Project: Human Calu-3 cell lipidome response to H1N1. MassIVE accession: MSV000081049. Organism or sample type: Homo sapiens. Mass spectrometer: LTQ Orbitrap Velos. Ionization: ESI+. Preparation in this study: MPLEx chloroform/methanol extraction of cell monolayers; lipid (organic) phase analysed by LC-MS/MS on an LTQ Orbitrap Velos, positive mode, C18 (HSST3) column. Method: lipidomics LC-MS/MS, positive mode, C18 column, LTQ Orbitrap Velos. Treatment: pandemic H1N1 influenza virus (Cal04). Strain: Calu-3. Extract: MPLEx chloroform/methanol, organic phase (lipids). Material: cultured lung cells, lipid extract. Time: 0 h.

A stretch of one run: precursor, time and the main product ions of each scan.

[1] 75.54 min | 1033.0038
productMz = { 1015.9788, 1014.9297, 999.9508, 990.4097, 973.3259, 759.8041, 758.9500, 758.1700, 649.8096, 648.6909 };
relInt = { 999, 295, 483, 200, 175, 323, 296, 306, 212, 167 };

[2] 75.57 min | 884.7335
productMz = { 867.6387, 866.9586, 866.1960, 840.8182, 772.8207, 701.7124, 698.6056, 618.6580, 616.4965, 184.0346 };
relInt = { 227, 324, 219, 138, 88, 164, 107, 122, 90, 999 };

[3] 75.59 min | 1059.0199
productMz = { 1041.2920, 1031.0560, 1023.3390, 1008.3890, 896.7902, 847.6506, 823.9211, 759.7031, 612.5464, 444.4415 };
relInt = { 999, 559, 767, 396, 584, 396, 376, 365, 310, 340 };

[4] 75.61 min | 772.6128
productMz = { 755.6426, 754.8588, 749.8572, 717.8131, 646.5992, 632.9612, 521.5455, 490.6585, 463.4510, 184.0928 };
relInt = { 59, 206, 53, 37, 40, 36, 38, 34, 31, 999 };

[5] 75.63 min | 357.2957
productMz = { 340.2415, 339.2538, 315.2521, 297.1966, 269.0983, 245.0869, 227.0743, 133.1011, 114.9852, 113.1302 };
relInt = { 120, 582, 123, 181, 121, 999, 135, 137, 306, 110 };

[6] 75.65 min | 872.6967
productMz = { 855.8744, 855.1084, 854.3253, 845.4998, 839.0363, 812.7803, 604.6567, 599.6104, 575.6120, 184.0027 };
relInt = { 317, 244, 202, 69, 69, 172, 69, 92, 195, 999 };

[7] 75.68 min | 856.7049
productMz = { 839.1495, 838.2483, 673.7578, 184.0212 };
relInt = { 27, 22, 21, 999 };

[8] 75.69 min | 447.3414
productMz = { 430.3234, 429.3431, 405.4127, 387.2620, 307.1542, 289.0716, 149.0230, 141.0846 };
relInt = { 24, 130, 21, 38, 254, 999, 53, 605 };

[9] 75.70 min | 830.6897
productMz = { 812.7726, 184.0031 };
relInt = { 28, 999 };

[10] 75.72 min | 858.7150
productMz = { 841.4432, 840.5990, 826.9570, 798.8799, 746.8242, 613.2599, 578.3801, 186.0582, 185.0854, 183.9847 };
relInt = { 132, 231, 33, 50, 55, 34, 54, 48, 254, 999 };

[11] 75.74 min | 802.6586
productMz = { 785.7081, 784.7598, 779.8938, 774.4669, 770.8206, 769.2222, 758.5079, 744.6804, 742.6110, 183.9755 };
relInt = { 27, 46, 46, 27, 24, 22, 26, 43, 23, 999 };

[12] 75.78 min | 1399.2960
productMz = { 1383.4164, 1382.7432, 1381.7571, 1367.1412, 1316.1379, 1227.3893, 1097.1715, 754.5048, 687.6954, 557.4353 };
relInt = { 673, 648, 999, 249, 300, 303, 636, 364, 393, 263 };

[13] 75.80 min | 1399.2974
productMz = { 1382.4768, 1381.2618, 1339.5819, 1338.9277, 1300.2015, 1228.2024, 1027.0699, 983.9948, 751.6340, 709.7994 };
relInt = { 999, 403, 248, 292, 242, 252, 323, 267, 225, 273 };

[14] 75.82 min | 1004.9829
productMz = { 1004.9962, 989.0837, 988.0704, 963.2578, 946.8307, 945.7434, 921.7246, 920.7872, 679.4092, 469.1252 };
relInt = { 999, 531, 326, 255, 339, 393, 234, 221, 228, 237 };

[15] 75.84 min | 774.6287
productMz = { 757.7976, 756.8461, 733.0034, 731.7213, 717.8800, 716.7389, 673.3131, 633.6451, 185.0471, 184.0193 };
relInt = { 64, 40, 29, 86, 29, 53, 29, 42, 48, 999 };

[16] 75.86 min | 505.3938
productMz = { 496.9467, 488.4011, 487.3901, 469.4899, 462.9716, 447.3244, 445.2763, 431.4475, 429.3816, 419.3455 };
relInt = { 405, 341, 999, 79, 213, 229, 125, 87, 189, 79 };

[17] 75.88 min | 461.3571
productMz = { 453.0716, 452.1350, 444.3142, 443.5035, 403.2529, 401.0731, 307.2890, 303.2575, 289.1171, 141.0595 };
relInt = { 136, 156, 302, 999, 220, 270, 140, 281, 534, 109 };

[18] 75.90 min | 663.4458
productMz = { 607.3820, 551.3203, 495.2592, 439.1972 };
relInt = { 179, 708, 999, 135 };

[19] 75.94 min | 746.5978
productMz = { 729.5581, 728.6730, 727.8212, 686.3384, 605.5520, 547.4133, 184.8624, 183.9715 };
relInt = { 97, 71, 31, 43, 338, 78, 28, 999 };

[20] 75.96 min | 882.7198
productMz = { 866.0449, 865.1843, 864.0359, 823.8171, 822.7661, 770.8708, 626.6156, 625.8064, 608.5579, 184.0276 };
relInt = { 52, 92, 49, 55, 49, 87, 86, 41, 44, 999 };

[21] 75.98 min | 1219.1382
productMz = { 1201.5078, 1200.7776, 1175.3307, 1171.3101, 1161.4102, 1159.3652, 1155.1641, 945.8237, 917.8889, 785.6282 };
relInt = { 420, 557, 141, 215, 168, 126, 183, 124, 999, 136 };

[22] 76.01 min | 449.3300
productMz = { 433.3007, 432.2928, 431.3382, 413.4975, 407.0379, 391.2994, 389.1399, 291.2231, 290.2708, 141.1492 };
relInt = { 125, 279, 999, 196, 106, 168, 480, 96, 100, 196 };

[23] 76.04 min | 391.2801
productMz = { 391.2839, 374.2926, 373.3187, 279.1295, 261.0932, 167.0193, 148.9968, 113.0876, 71.1025 };
relInt = { 23, 24, 63, 999, 226, 155, 765, 253, 66 };

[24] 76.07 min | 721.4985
productMz = { 704.6322, 703.5165, 684.9204, 663.2019, 661.6411, 621.4751, 595.5288, 465.3738, 185.1077, 184.0335 };
relInt = { 126, 366, 45, 114, 145, 42, 55, 53, 85, 999 };

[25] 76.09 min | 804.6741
productMz = { 787.7577, 786.9147, 781.1924, 761.4611, 744.5956, 663.6715, 621.5622, 591.1971, 184.9938, 183.9880 };
relInt = { 81, 60, 34, 37, 38, 61, 34, 101, 51, 999 };

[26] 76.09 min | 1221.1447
productMz = { 1089.9487, 1010.6025, 998.7057, 989.9603, 977.9354, 969.7415, 777.9656, 379.3116, 353.3151, 206.9641 };
relInt = { 999, 355, 354, 693, 764, 397, 513, 317, 317, 344 };

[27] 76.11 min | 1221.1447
productMz = { 1203.6031, 1202.9413, 1185.8678, 1178.4108, 1165.1855, 1161.2695, 1090.2365, 920.1083, 919.1052, 568.5893 };
relInt = { 872, 616, 635, 362, 999, 450, 650, 968, 507, 401 };

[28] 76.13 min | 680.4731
productMz = { 663.4285, 662.4181, 641.9323, 624.4901, 623.4527, 622.6050, 620.4291, 603.4052, 568.2624, 536.2878 };
relInt = { 899, 999, 70, 588, 70, 110, 113, 72, 141, 80 };

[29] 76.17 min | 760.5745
productMz = { 743.6650, 742.5787, 702.8053, 619.7263, 547.4045, 505.1995, 504.2784, 503.0445, 281.0392, 183.9945 };
relInt = { 86, 100, 37, 75, 41, 34, 34, 29, 41, 999 };

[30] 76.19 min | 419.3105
productMz = { 419.3148, 360.8351, 207.9651, 149.0213, 135.0786, 117.0678, 109.1002, 106.8695, 97.0998, 95.0841 };
relInt = { 290, 82, 92, 999, 179, 55, 72, 47, 56, 70 };

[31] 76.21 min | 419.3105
productMz = { 402.2609, 401.3005, 361.2688, 359.2549, 293.1803, 289.1564, 275.0766, 261.2274, 148.9852, 127.0806 };
relInt = { 126, 293, 72, 85, 363, 35, 999, 38, 169, 525 };

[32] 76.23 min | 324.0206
productMz = { 307.2008, 306.1696, 305.2680, 268.1389, 265.0303, 264.0516, 193.1754, 123.0459 };
relInt = { 35, 232, 102, 21, 463, 999, 25, 27 };

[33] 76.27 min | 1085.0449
productMz = { 1079.2380, 1067.1025, 1056.7302, 1038.0852, 1025.2389, 1012.9645, 995.9215, 832.8799, 768.7080, 724.7170 };
relInt = { 325, 950, 207, 221, 999, 238, 311, 406, 317, 244 };

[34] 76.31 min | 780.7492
productMz = { 489.9961, 485.3863, 462.0197, 432.7287, 354.8665, 321.1826, 184.0706, 146.9807, 138.1113, 136.9317 };
relInt = { 282, 311, 289, 358, 370, 321, 999, 515, 298, 317 };

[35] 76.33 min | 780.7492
productMz = { 763.6162, 762.7239, 737.5840, 721.6289, 720.5771, 686.4460, 671.6566, 640.9049, 392.3095, 389.1982 };
relInt = { 756, 999, 703, 913, 376, 240, 294, 269, 348, 337 };

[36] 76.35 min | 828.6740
productMz = { 811.6506, 810.6589, 801.2772, 795.9812, 792.1873, 791.2015, 790.1591, 770.8434, 769.6233, 183.9977 };
relInt = { 110, 154, 58, 35, 35, 32, 39, 32, 122, 999 };

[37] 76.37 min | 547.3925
productMz = { 467.2130, 305.1339, 263.0149, 248.2065, 193.0102, 165.0876, 133.0842, 123.1145, 121.0632, 109.0993 };
relInt = { 27, 999, 174, 42, 460, 39, 87, 32, 54, 37 };

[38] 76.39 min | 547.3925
productMz = { 538.5285, 530.3661, 529.3994, 489.2027, 487.2428, 435.2541, 417.2713, 323.0991, 305.1094, 193.0447 };
relInt = { 55, 452, 237, 59, 41, 599, 70, 224, 999, 33 };

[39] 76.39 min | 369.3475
productMz = { 369.3465, 327.0733, 259.2385, 243.2072, 175.1456, 161.1302, 149.1303, 147.1146, 135.1150, 109.0997 };
relInt = { 999, 278, 58, 65, 70, 133, 62, 124, 102, 66 };

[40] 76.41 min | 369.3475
productMz = { 352.1128, 351.2263, 327.0160, 309.1028, 287.2715, 259.1803, 257.2289, 243.2375, 233.2707, 161.1668 };
relInt = { 331, 999, 626, 379, 421, 315, 349, 434, 471, 355 };

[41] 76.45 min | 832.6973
productMz = { 823.2581, 815.8461, 814.7905, 802.6720, 773.4275, 772.5995, 281.1979, 186.0992, 185.1111, 184.0226 };
relInt = { 70, 78, 243, 45, 46, 123, 50, 55, 254, 999 };

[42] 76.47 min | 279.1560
productMz = { 261.2120, 261.1591, 219.0366, 205.9708, 201.0436, 149.0215, 123.1153, 121.0999, 109.0999, 95.0845 };
relInt = { 213, 234, 212, 175, 198, 999, 161, 168, 182, 332 };

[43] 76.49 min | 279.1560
productMz = { 270.1992, 243.1171, 233.2123, 221.1682, 219.1698, 205.0572, 201.1271, 195.1831, 167.0736, 149.1091 };
relInt = { 180, 129, 149, 152, 470, 999, 140, 126, 91, 220 };

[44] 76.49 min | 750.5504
productMz = { 400.9915, 399.9909, 398.9895, 387.2837, 361.2682, 316.8997, 186.0750, 185.0743, 184.0708, 124.9980 };
relInt = { 163, 75, 63, 88, 42, 24, 67, 218, 999, 27 };

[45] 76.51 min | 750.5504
productMz = { 733.5295, 732.4902, 693.0209, 691.7677, 690.5327, 609.6158, 390.3449, 387.2834, 364.2242, 184.0541 };
relInt = { 283, 790, 229, 238, 226, 143, 999, 247, 876, 408 };

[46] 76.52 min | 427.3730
productMz = { 312.9181, 234.1089, 203.1250, 185.1147, 147.0640, 139.1097, 129.0529, 121.0993, 111.0426, 101.0585 };
relInt = { 123, 47, 56, 75, 47, 66, 478, 58, 999, 649 };

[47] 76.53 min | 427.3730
productMz = { 410.2080, 409.2761, 369.1990, 367.0491, 315.1890, 287.1633, 269.1369, 185.0484, 128.9818, 111.0364 };
relInt = { 78, 123, 35, 51, 87, 238, 999, 49, 127, 47 };

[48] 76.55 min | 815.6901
productMz = { 798.6328, 797.7104, 789.3341, 787.8757, 780.6177, 772.8458, 756.5397, 755.6497, 185.1089, 184.0498 };
relInt = { 223, 308, 79, 117, 76, 154, 76, 174, 83, 999 };

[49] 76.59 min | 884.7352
productMz = { 867.6401, 866.7347, 865.9473, 827.2300, 826.6062, 825.8706, 824.4526, 772.7651, 186.0350, 183.9724 };
relInt = { 167, 304, 59, 40, 54, 44, 93, 50, 48, 999 };

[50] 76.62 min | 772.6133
productMz = { 763.6115, 754.7583, 742.2122, 730.1890, 729.5396, 710.5677, 631.6395, 508.4771, 504.3965, 184.0057 };
relInt = { 41, 290, 52, 37, 154, 76, 39, 43, 62, 999 };

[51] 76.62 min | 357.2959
productMz = { 339.2156, 332.9321, 314.9211, 287.0031, 285.0035, 268.9924, 224.9767, 207.9617, 115.0375, 95.0843 };
relInt = { 78, 120, 103, 457, 90, 91, 96, 87, 999, 76 };

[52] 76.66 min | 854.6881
productMz = { 837.6194, 836.8972, 823.1561, 795.6466, 794.7064, 793.8306, 766.8462, 614.8477, 586.6166, 184.0103 };
relInt = { 403, 251, 55, 999, 175, 60, 69, 97, 66, 737 };

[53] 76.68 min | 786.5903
productMz = { 777.1322, 769.1750, 768.3918, 728.3668, 727.6715, 726.6367, 642.5731, 522.4340, 418.1682, 184.0890 };
relInt = { 59, 192, 74, 34, 32, 113, 34, 73, 57, 999 };

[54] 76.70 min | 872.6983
productMz = { 855.7770, 855.0725, 837.6836, 830.0447, 814.7717, 813.8018, 812.6572, 687.7002, 575.4333, 184.0614 };
relInt = { 377, 290, 71, 83, 68, 98, 61, 202, 67, 999 };

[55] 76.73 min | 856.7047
productMz = { 839.0555, 673.7649, 183.9893 };
relInt = { 37, 24, 999 };

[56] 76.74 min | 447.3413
productMz = { 431.0529, 430.1669, 429.4515, 389.2050, 307.1654, 289.0764, 148.9660, 141.0691, 99.1358, 85.1222 };
relInt = { 59, 60, 92, 47, 308, 999, 40, 677, 175, 132 };

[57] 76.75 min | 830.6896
productMz = { 184.0102 };
relInt = { 999 };

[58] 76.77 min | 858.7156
productMz = { 842.0748, 841.2935, 840.2640, 827.1176, 800.2169, 798.5302, 675.6575, 594.7730, 184.9854, 183.9595 };
relInt = { 23, 177, 42, 22, 25, 32, 37, 22, 94, 999 };

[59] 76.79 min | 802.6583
productMz = { 793.3890, 784.7482, 783.8899, 778.8428, 759.4493, 742.7419, 183.9642 };
relInt = { 27, 121, 27, 32, 20, 62, 999 };

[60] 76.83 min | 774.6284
productMz = { 760.4094, 756.7532, 749.2648, 731.5803, 662.6276, 510.8291, 482.3815, 186.0486, 184.8411, 183.9777 };
relInt = { 23, 98, 27, 34, 23, 42, 44, 28, 55, 999 };

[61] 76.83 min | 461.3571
productMz = { 461.3518, 459.1832, 224.9751, 223.9744, 222.9735, 179.0237, 149.0213, 137.9984, 109.0999, 95.0841 };
relInt = { 124, 165, 150, 364, 999, 195, 832, 95, 110, 108 };

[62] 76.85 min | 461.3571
productMz = { 444.3250, 443.4037, 419.2790, 405.2616, 403.2232, 401.2995, 321.2214, 307.2314, 303.1703, 289.2764 };
relInt = { 360, 999, 212, 298, 550, 342, 128, 306, 230, 554 };

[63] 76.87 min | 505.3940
productMz = { 496.7874, 488.3423, 487.3834, 473.7011, 469.3582, 463.4500, 447.2112, 446.1192, 445.2552, 429.3309 };
relInt = { 226, 512, 999, 111, 70, 63, 205, 208, 222, 63 };

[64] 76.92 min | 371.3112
productMz = { 355.0652, 285.0055, 268.2599, 266.9956, 195.0331, 133.0842, 129.0528, 116.9664, 111.0425, 101.0586 };
relInt = { 427, 534, 211, 126, 999, 229, 646, 207, 642, 296 };

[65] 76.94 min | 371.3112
productMz = { 355.0614, 354.2029, 353.2010, 329.0053, 311.0964, 268.2478, 259.1151, 241.1324, 146.9998, 129.0209 };
relInt = { 999, 106, 195, 51, 65, 48, 982, 332, 178, 220 };

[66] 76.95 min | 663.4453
productMz = { 607.3815, 551.3201, 495.2589, 439.1969 };
relInt = { 173, 682, 999, 129 };

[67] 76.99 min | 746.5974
productMz = { 729.6483, 728.7994, 727.7736, 605.6267, 547.4349, 183.9933 };
relInt = { 77, 76, 35, 361, 108, 999 };

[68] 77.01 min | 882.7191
productMz = { 864.7393, 824.6240, 823.7419, 822.8042, 770.7827, 627.8499, 616.5710, 614.6194, 600.6353, 183.9945 };
relInt = { 81, 130, 159, 138, 75, 46, 122, 58, 72, 999 };

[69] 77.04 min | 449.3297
productMz = { 432.2589, 431.3181, 413.4036, 405.4836, 403.3299, 391.0833, 389.0914, 291.1394, 290.1740, 141.1479 };
relInt = { 434, 999, 183, 172, 226, 452, 682, 191, 173, 229 };

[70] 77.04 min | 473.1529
productMz = { 464.9455, 417.2133, 363.1653, 361.1510, 305.0908, 237.0797, 195.0333, 116.9664, 103.0747, 95.0841 };
relInt = { 46, 749, 39, 496, 65, 393, 999, 136, 48, 39 };

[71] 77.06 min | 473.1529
productMz = { 456.3102, 455.3777, 454.4270, 430.1506, 417.2370, 415.2408, 414.1435, 412.9867, 387.1925, 237.0400 };
relInt = { 90, 441, 168, 58, 999, 111, 103, 134, 55, 918 };

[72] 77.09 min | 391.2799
productMz = { 374.2402, 373.3075, 279.1133, 278.1785, 261.1020, 167.0068, 148.9686, 113.0817 };
relInt = { 25, 68, 999, 22, 182, 181, 842, 258 };

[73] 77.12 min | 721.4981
productMz = { 704.6191, 703.6753, 702.8844, 689.4885, 685.7546, 664.7177, 663.2712, 661.6555, 185.1049, 184.0089 };
relInt = { 82, 155, 114, 51, 59, 58, 62, 108, 78, 999 };

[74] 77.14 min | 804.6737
productMz = { 787.7555, 786.6189, 762.3468, 745.5087, 744.7266, 743.7131, 663.6581, 591.4164, 529.3705, 184.0198 };
relInt = { 41, 60, 46, 37, 27, 27, 37, 65, 27, 999 };

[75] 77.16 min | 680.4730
productMz = { 663.4916, 662.5148, 645.5975, 624.5115, 622.3960, 620.4793, 606.5454, 594.3811, 574.4379, 565.4772 };
relInt = { 999, 679, 210, 420, 166, 417, 100, 91, 94, 91 };

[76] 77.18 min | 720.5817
productMz = { 711.4025, 703.7363, 702.4619, 685.4971, 662.6133, 660.7323, 594.4833, 579.6788, 185.0652, 184.0403 };
relInt = { 41, 124, 191, 36, 40, 61, 85, 82, 37, 999 };

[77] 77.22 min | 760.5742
productMz = { 743.6301, 742.5934, 703.1047, 700.5198, 619.7302, 547.4156, 505.3202, 282.1512, 281.0999, 184.0345 };
relInt = { 85, 70, 25, 27, 58, 63, 45, 24, 30, 999 };

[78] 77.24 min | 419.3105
productMz = { 419.3133, 361.1670, 360.8344, 275.9676, 207.9651, 149.0212, 135.0786, 117.0678, 109.0995, 95.0836 };
relInt = { 289, 71, 129, 62, 74, 999, 219, 69, 63, 60 };

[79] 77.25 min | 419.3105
productMz = { 410.9062, 402.1376, 401.2028, 361.2093, 359.1687, 293.1576, 275.0751, 148.9325, 127.0682, 71.0761 };
relInt = { 56, 160, 350, 70, 107, 446, 999, 155, 452, 45 };

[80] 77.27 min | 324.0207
productMz = { 307.2978, 306.1862, 305.3168, 282.1165, 278.2209, 268.3011, 266.1034, 265.0268, 263.9506, 212.1898 };
relInt = { 58, 273, 48, 27, 28, 27, 36, 533, 999, 36 };

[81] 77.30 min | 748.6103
productMz = { 731.5509, 730.6587, 730.0444, 690.6892, 607.6855, 563.7535, 385.3592, 364.3797, 185.0770, 184.0132 };
relInt = { 57, 208, 56, 75, 68, 65, 92, 190, 94, 999 };

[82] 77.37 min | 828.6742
productMz = { 811.6976, 810.9894, 810.0142, 801.1145, 769.7507, 768.5796, 743.0562, 572.9193, 560.5421, 184.0569 };
relInt = { 167, 116, 29, 52, 164, 83, 32, 44, 42, 999 };

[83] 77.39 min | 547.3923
productMz = { 530.4374, 529.4403, 503.4645, 489.2469, 487.3607, 435.2627, 434.3253, 417.3281, 323.2097, 305.1443 };
relInt = { 491, 280, 34, 80, 103, 567, 31, 62, 233, 999 };

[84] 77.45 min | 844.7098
productMz = { 826.6970, 821.8066, 785.6757, 784.5308, 720.7771, 659.7910, 539.3867, 464.4668, 185.0822, 184.0215 };
relInt = { 256, 45, 150, 104, 54, 44, 53, 54, 77, 999 };

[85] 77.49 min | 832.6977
productMz = { 814.9506, 805.1588, 774.7487, 773.6929, 748.9092, 649.9771, 355.0675, 281.1108, 185.0693, 183.9967 };
relInt = { 121, 56, 50, 111, 59, 66, 73, 51, 248, 999 };

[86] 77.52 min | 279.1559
productMz = { 261.2143, 261.1613, 219.0370, 218.9055, 207.9713, 201.0425, 149.0212, 121.0994, 109.0997, 95.0844 };
relInt = { 202, 202, 442, 211, 236, 213, 999, 176, 205, 340 };

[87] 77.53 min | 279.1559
productMz = { 262.2188, 261.2039, 243.0989, 235.2654, 219.1575, 205.0961, 181.1012, 169.1684, 167.1133, 149.1187 };
relInt = { 537, 999, 176, 303, 251, 740, 191, 184, 446, 213 };

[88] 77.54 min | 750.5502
productMz = { 400.9912, 399.9914, 398.9892, 387.2842, 361.2684, 316.8990, 186.0749, 185.0742, 184.0706 };
relInt = { 178, 87, 80, 92, 46, 22, 65, 205, 999 };

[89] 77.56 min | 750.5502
productMz = { 733.5380, 732.5563, 707.4929, 692.0708, 609.6228, 390.3423, 387.3730, 364.3248, 361.3148, 184.0782 };
relInt = { 155, 999, 351, 487, 196, 624, 466, 537, 199, 578 };

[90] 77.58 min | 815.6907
productMz = { 807.1025, 797.8254, 790.0073, 757.0209, 755.6088, 655.9102, 605.8137, 559.4174, 548.0279, 184.0360 };
relInt = { 183, 694, 90, 140, 142, 77, 86, 196, 72, 999 };

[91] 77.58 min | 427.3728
productMz = { 324.3232, 312.9181, 300.9503, 234.1084, 185.1145, 147.0639, 129.0530, 121.0985, 111.0427, 101.0586 };
relInt = { 49, 77, 55, 40, 121, 60, 599, 48, 999, 527 };

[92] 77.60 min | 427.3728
productMz = { 410.3123, 409.2993, 369.2897, 367.0833, 315.2478, 287.1848, 269.1508, 185.1097, 129.0283, 111.0146 };
relInt = { 83, 126, 39, 74, 62, 232, 999, 44, 139, 48 };

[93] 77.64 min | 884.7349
productMz = { 867.5002, 866.6243, 850.8605, 825.8904, 824.5850, 701.6411, 628.6053, 620.6991, 478.3669, 184.0579 };
relInt = { 38, 153, 38, 58, 89, 42, 64, 54, 34, 999 };

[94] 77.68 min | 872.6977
productMz = { 855.7909, 854.8469, 813.6022, 687.8193, 575.7827, 573.5676, 490.3929, 464.4602, 184.9850, 183.9815 };
relInt = { 408, 288, 101, 149, 92, 67, 83, 71, 67, 999 };

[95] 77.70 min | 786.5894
productMz = { 777.7284, 769.7025, 768.5917, 767.7581, 728.6382, 726.8806, 704.3903, 687.3862, 605.6159, 184.0067 };
relInt = { 34, 80, 208, 34, 49, 83, 35, 27, 35, 999 };

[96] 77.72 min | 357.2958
productMz = { 332.9321, 315.1700, 314.9199, 287.0030, 285.0056, 268.9915, 224.9765, 135.1156, 115.0375, 109.1003 };
relInt = { 127, 85, 169, 624, 141, 144, 160, 97, 999, 111 };

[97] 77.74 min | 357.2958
productMz = { 340.3148, 339.2854, 315.2592, 313.1222, 298.1805, 297.1743, 245.1749, 227.1192, 133.0874, 115.0448 };
relInt = { 247, 999, 156, 115, 158, 290, 986, 183, 190, 444 };

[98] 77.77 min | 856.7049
productMz = { 839.0013, 592.5650, 183.9986 };
relInt = { 27, 22, 999 };

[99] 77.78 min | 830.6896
productMz = { 812.9108, 183.9621 };
relInt = { 44, 999 };

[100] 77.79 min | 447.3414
productMz = { 430.2655, 429.3817, 389.1504, 387.2545, 307.2216, 303.2731, 289.1544, 141.0323 };
relInt = { 32, 187, 67, 30, 279, 21, 999, 516 };
